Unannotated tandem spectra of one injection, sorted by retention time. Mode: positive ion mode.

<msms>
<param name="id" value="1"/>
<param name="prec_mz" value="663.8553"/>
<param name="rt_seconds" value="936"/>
<moz>495.284 496.275 497.280 551.318 552.305 553.280 607.350 608.279 609.256</moz>
<intensity>24 15 3 78 30 5 100 29 3</intensity>
</msms>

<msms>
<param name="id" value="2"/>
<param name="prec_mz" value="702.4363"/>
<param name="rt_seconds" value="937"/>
<moz>233.147 291.099 335.242 425.251 498.330 502.736 638.338 657.683 674.290 676.294</moz>
<intensity>100 39 45 36 38 55 47 37 45 51</intensity>
</msms>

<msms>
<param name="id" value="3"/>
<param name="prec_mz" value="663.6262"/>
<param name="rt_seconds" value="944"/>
<moz>495.251 496.256 497.289 551.265 552.280 553.314 607.319 608.340 649.678 653.556</moz>
<intensity>31 20 6 97 32 3 100 29 2 2</intensity>
</msms>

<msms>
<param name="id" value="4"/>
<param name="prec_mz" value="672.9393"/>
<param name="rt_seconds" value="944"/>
<moz>233.129 256.933 361.237 446.128 483.215 505.269 538.397 541.242 644.428 654.326</moz>
<intensity>100 35 35 39 41 47 36 39 36 41</intensity>
</msms>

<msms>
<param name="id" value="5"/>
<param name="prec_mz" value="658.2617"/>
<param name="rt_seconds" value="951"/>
<moz>233.073 298.771 353.203 407.354 541.236 602.324 607.286 646.170 646.462 646.858</moz>
<intensity>51 33 35 32 35 33 60 32 100 52</intensity>
</msms>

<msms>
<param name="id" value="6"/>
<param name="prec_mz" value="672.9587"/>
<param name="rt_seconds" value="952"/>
<moz>233.146 459.230 505.330 509.502 637.616 648.358 654.315 655.351 656.461 665.374</moz>
<intensity>43 62 48 38 41 46 100 81 39 63</intensity>
</msms>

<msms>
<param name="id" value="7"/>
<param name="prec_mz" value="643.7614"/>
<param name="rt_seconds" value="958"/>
<moz>233.134 291.043 309.296 425.228 445.177 447.253 483.311 616.276 631.482 631.874</moz>
<intensity>81 48 100 52 54 61 52 48 96 56</intensity>
</msms>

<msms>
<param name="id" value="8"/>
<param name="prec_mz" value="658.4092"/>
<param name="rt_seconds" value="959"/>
<moz>233.132 281.308 407.150 459.155 483.691 591.256 640.345 641.352 642.342 649.897</moz>
<intensity>47 57 46 44 41 33 100 97 34 35</intensity>
</msms>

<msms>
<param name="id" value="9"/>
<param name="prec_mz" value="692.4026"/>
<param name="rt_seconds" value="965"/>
<moz>233.087 291.101 308.181 323.278 367.169 371.260 483.855 646.345 675.467 680.152</moz>
<intensity>100 74 37 53 46 37 35 39 39 55</intensity>
</msms>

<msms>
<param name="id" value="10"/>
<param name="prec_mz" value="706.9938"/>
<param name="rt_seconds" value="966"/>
<moz>233.099 365.769 367.217 527.814 557.340 607.395 639.438 663.335 690.356 703.383</moz>
<intensity>100 35 45 38 31 91 33 79 72 33</intensity>
</msms>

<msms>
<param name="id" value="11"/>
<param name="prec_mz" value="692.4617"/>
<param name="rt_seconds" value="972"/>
<moz>233.122 323.236 442.315 541.275 563.644 588.123 621.372 646.331 656.121 680.507</moz>
<intensity>40 100 39 47 29 30 36 34 42 58</intensity>
</msms>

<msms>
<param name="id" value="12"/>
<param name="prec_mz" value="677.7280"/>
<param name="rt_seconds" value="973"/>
<moz>233.111 262.834 291.198 388.729 407.118 433.319 505.164 600.386 665.054 665.468</moz>
<intensity>100 28 25 22 29 25 21 25 35 64</intensity>
</msms>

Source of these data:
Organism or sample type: Fungi
Instrument: amaZon X
Preparation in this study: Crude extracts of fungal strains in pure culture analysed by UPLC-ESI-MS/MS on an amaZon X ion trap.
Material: crude extract of pure fungal culture
Setting: root endosphere isolate
Method: UPLC-ESI-MS/MS, amaZon X
Dataset: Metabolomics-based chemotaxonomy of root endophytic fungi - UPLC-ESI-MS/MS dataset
